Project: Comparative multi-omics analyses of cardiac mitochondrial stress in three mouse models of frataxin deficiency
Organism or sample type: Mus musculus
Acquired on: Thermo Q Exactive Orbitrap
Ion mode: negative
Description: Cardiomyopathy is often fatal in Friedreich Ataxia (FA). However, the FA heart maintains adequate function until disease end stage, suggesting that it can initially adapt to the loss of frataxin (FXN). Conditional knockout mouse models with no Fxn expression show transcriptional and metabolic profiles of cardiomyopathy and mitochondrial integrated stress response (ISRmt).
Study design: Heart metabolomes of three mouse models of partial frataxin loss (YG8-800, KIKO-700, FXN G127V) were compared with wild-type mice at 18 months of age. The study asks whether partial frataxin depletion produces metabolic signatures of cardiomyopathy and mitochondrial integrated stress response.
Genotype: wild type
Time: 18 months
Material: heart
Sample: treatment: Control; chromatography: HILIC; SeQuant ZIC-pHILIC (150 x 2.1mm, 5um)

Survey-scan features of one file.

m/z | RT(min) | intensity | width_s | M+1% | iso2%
354.083 | 8.98 | 5.7e4 | 9 | - | -
327.130 | 8.98 | 4.4e4 | 13 | - | -
319.143 | 8.98 | 3.8e4 | 6 | - | -
372.093 | 8.98 | 3.0e4 | 6 | - | -
421.196 | 8.98 | 2.6e4 | 7 | - | -
177.032 | 8.98 | 2.6e4 | 80 | - | -
262.070 | 9.00 | 3.2e5 | 10 | 12 | -
215.033 | 9.00 | 1.7e5 | 14 | - | -
248.035 | 9.00 | 8.0e4 | 24 | - | -
383.122 | 9.00 | 5.3e4 | 6 | - | -
242.052 | 9.00 | 5.2e4 | 10 | - | -
213.053 | 9.00 | 4.6e4 | 10 | - | -
163.040 | 9.00 | 4.0e4 | 24 | - | -
338.073 | 9.00 | 3.6e4 | 7 | - | -
209.024 | 9.00 | 3.6e4 | 7 | - | -
391.154 | 9.00 | 3.6e4 | 10 | - | -
415.220 | 9.00 | 2.6e4 | 16 | - | -
140.986 | 9.02 | 2.0e5 | 11 | - | -
138.023 | 9.02 | 9.6e4 | 14 | - | -
265.044 | 9.02 | 6.1e4 | 8 | - | -
238.025 | 9.02 | 5.3e4 | 9 | - | -
246.057 | 9.02 | 5.1e4 | 45 | - | -
272.054 | 9.02 | 5.0e4 | 9 | - | -
375.104 | 9.02 | 4.1e4 | 9 | - | -
299.073 | 9.02 | 3.4e4 | 9 | - | -
202.048 | 9.02 | 2.5e4 | 6 | - | -
344.072 | 9.04 | 8.8e4 | 9 | - | -
253.031 | 9.04 | 7.8e4 | 16 | - | -
322.078 | 9.04 | 5.7e4 | 10 | - | -
284.051 | 9.04 | 4.0e4 | 9 | - | -
404.081 | 9.04 | 3.4e4 | 8 | - | -
141.012 | 9.04 | 3.3e4 | 29 | - | -
89.047 | 9.04 | 3.2e4 | 15 | - | -
146.966 | 9.06 | 3.6e5 | 13 | - | -
143.991 | 9.06 | 1.0e5 | 18 | - | -
236.992 | 9.06 | 6.1e4 | 35 | - | -
217.003 | 9.08 | 2.0e5 | 202 | 10 | -
149.988 | 9.08 | 4.7e4 | 58 | - | -
141.011 | 9.08 | 4.3e4 | 57 | - | -
283.029 | 9.10 | 2.7e5 | 40 | 19 | 14
